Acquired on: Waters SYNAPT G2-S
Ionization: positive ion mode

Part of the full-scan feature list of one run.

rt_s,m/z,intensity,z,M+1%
141,185.927,1.2e2,-,-
141,208.912,1.2e2,-,-
141,195.932,1.0e2,-,-
141,203.003,9.9e1,-,-
141,258.861,9.5e1,-,-
141,184.993,9.4e1,-,-
141,217.860,9.4e1,-,-
142,270.887,1.6e2,-,-
142,114.091,1.2e2,-,-
142,182.985,1.2e2,-,-
142,171.977,1.1e2,-,-
142,180.992,9.3e1,-,-
142,128.985,8.5e1,-,-
144,142.965,2.5e2,-,-
144,212.964,1.2e2,-,-
144,208.956,1.2e2,-,-
144,205.931,1.1e2,-,-
144,235.169,9.8e1,-,-
144,288.921,9.3e1,-,-
145,139.983,2.8e2,-,-
145,185.929,1.1e2,-,-
145,265.903,1.0e2,-,-
145,232.929,9.3e1,-,-
145,189.985,8.9e1,-,-
145,208.133,8.9e1,-,-
146,193.132,1.5e2,-,-
146,143.960,1.4e2,-,-
146,256.891,1.4e2,-,-
146,195.959,1.3e2,-,-
147,272.880,1.4e2,-,-
147,194.940,1.4e2,-,-
147,189.936,1.3e2,-,-
147,153.958,1.2e2,-,-
147,309.938,1.2e2,-,-
147,192.139,9.1e1,-,-
147,141.971,8.3e1,-,-
148,258.888,1.7e2,-,-
148,186.937,1.5e2,-,-
148,256.896,1.4e2,-,-
148,299.295,1.3e2,-,-
148,149.940,1.3e2,-,-
149,271.262,1.5e2,-,-
149,430.244,1.0e2,-,-
149,186.185,9.8e1,-,-
149,185.006,8.9e1,-,-
150,154.931,9.4e1,-,-
150,273.888,8.5e1,-,-
151,186.923,1.3e2,-,-
151,218.939,1.1e2,-,-
151,172.986,9.6e1,-,-
151,100.076,9.4e1,-,-
151,129.980,9.0e1,-,-
152,194.954,3.0e2,-,-
152,189.000,1.9e2,-,-
152,212.920,1.6e2,-,-
152,274.878,1.5e2,-,-
152,318.052,1.4e2,-,-
152,112.968,1.3e2,-,-
152,290.075,1.0e2,-,-
152,260.068,8.8e1,-,-
153,140.966,1.7e2,-,-
153,132.004,1.6e2,-,-
153,157.974,1.0e2,-,-
153,247.893,9.9e1,-,-
153,220.906,9.6e1,-,-
153,418.155,9.0e1,-,-
153,208.133,8.9e1,-,-
153,287.887,8.2e1,-,-
154,203.053,1.8e2,-,-
154,196.002,1.7e2,-,-
154,199.943,9.7e1,-,-
154,173.930,8.7e1,-,-
154,240.888,8.6e1,-,-
154,279.867,8.4e1,-,-
155,269.919,1.7e2,-,-
155,197.989,1.6e2,-,-
155,254.868,1.1e2,-,-
155,242.922,1.1e2,-,-
156,256.900,1.6e2,-,-
156,262.862,1.4e2,-,-
156,193.918,1.2e2,-,-
156,224.927,1.0e2,-,-
156,313.904,8.4e1,-,-
157,156.962,5.2e2,-,-
157,184.969,5.1e2,-,-
157,216.941,1.8e2,-,-
157,276.900,1.5e2,-,-
157,270.886,1.3e2,-,-
157,191.919,1.2e2,-,-
157,158.973,1.2e2,-,-
157,212.017,1.1e2,-,-
157,258.902,9.9e1,-,-
157,277.079,8.8e1,-,-
158,202.896,1.9e2,-,-
158,240.883,1.0e2,-,-
158,308.867,1.0e2,-,-
158,161.132,9.6e1,-,-
158,298.876,9.2e1,-,-
158,272.928,8.6e1,-,-
159,272.879,1.4e2,-,-
